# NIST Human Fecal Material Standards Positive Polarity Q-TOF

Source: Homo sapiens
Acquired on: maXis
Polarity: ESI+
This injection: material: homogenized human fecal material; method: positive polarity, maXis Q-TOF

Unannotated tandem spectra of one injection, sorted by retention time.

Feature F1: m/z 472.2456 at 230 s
345.144 100
347.158 30
472.243 23
157.058 21
346.145 19
180.100 18
287.137 18
469.291 17
412.223 9
111.055 9
330.132 8
470.289 8
288.141 5
331.137 5
269.124 4
458.363 4
168.101 4
158.065 4
348.166 4
181.104 4
329.144 3
126.090 3

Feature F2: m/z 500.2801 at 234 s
500.280 100
380.331 72
381.334 24
180.100 12
382.343 9
374.162 5
498.282 4
84.078 4
193.122 3
173.129 3
107.047 3
293.214 3
182.113 3
166.086 3
168.098 3
311.086 2
315.165 2
169.096 2
297.160 2
148.074 2
333.139 2
376.148 2

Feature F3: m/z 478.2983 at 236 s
382.346 100
380.330 39
383.349 30
381.333 13
478.301 8
398.344 7
384.353 3
400.355 3
399.348 3

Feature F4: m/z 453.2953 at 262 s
453.296 100
157.059 23
111.054 15
407.293 10
435.285 8
408.295 5
436.292 4
213.163 4
397.308 3
145.101 3
180.100 3
173.128 3
109.100 3
231.169 3
105.070 2
121.098 2
414.307 2
126.088 2
177.162 2
237.159 2
158.061 2
95.083 2

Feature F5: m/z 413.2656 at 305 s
413.268 100
411.249 30
357.277 25
119.083 13
147.114 8
247.167 8
149.128 8
215.176 8
358.281 6
121.097 6
221.155 6
243.210 6
135.116 5
109.098 5
161.131 5
175.145 5
163.148 5
195.139 5
235.172 5
123.114 5
261.181 5
177.157 5

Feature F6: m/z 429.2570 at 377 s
151.073 100
361.270 78
165.090 25
362.276 25
90.978 13
205.124 9
189.161 8
158.960 8
161.131 8
323.226 7
109.099 7
152.077 7
177.160 7
95.088 7
149.132 6
119.083 6
217.120 6
413.306 6
203.105 6
111.077 5
121.102 5
193.163 5

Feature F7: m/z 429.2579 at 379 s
151.073 100
361.267 40
165.089 24
90.975 11
362.275 10
363.286 8
158.960 7
107.084 7
119.082 7
177.094 7
205.120 6
191.119 6
152.078 6
173.130 6
121.096 6
271.206 6
135.118 5
161.095 5
221.114 5
133.103 4

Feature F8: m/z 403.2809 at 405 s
403.280 100
401.266 3

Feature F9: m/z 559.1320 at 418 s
559.130 100
557.253 26
301.215 18
226.952 18
158.962 10
216.920 8
80.947 5
227.051 4
301.063 4
539.236 4

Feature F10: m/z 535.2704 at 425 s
535.269 100
507.271 10
509.286 8
435.257 5
449.232 4
508.274 4
447.212 3
533.379 2
506.234 2
533.248 2
195.099 2
434.250 2
533.417 2
328.230 2
461.247 2
465.293 1
532.357 1
475.307 1
532.867 1
193.087 1
381.337 1
237.106 1

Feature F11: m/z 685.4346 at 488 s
685.435 100
226.950 3
682.989 2
682.492 2
216.920 2
683.612 2
683.435 1
218.914 1
158.963 1
200.952 1
206.888 1
683.556 1
181.082 1

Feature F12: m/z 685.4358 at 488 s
685.435 100
682.490 2
226.948 2
683.618 1
682.999 1
216.921 1
158.961 1
683.476 1
200.953 1
218.915 1
682.154 1
667.127 1
683.399 1

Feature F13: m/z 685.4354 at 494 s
685.435 100
682.484 1

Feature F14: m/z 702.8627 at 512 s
226.950 100
158.962 26
362.925 15
90.975 6
294.938 5
430.911 5
227.955 3
200.950 3

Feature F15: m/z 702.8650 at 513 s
226.949 100
158.962 25
362.926 15
294.938 7
90.975 7
430.913 6
227.952 4
200.949 2

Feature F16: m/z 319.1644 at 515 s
319.166 100
184.889 21
213.112 10
278.138 8
237.110 8
238.110 6
107.060 3

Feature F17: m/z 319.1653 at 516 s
319.165 100
184.886 22
213.112 15
278.139 4
212.107 4

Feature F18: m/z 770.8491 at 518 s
226.950 100
362.925 20
430.913 16
158.962 15
294.935 6
227.953 6
90.975 3
498.898 3
228.953 2
363.927 2
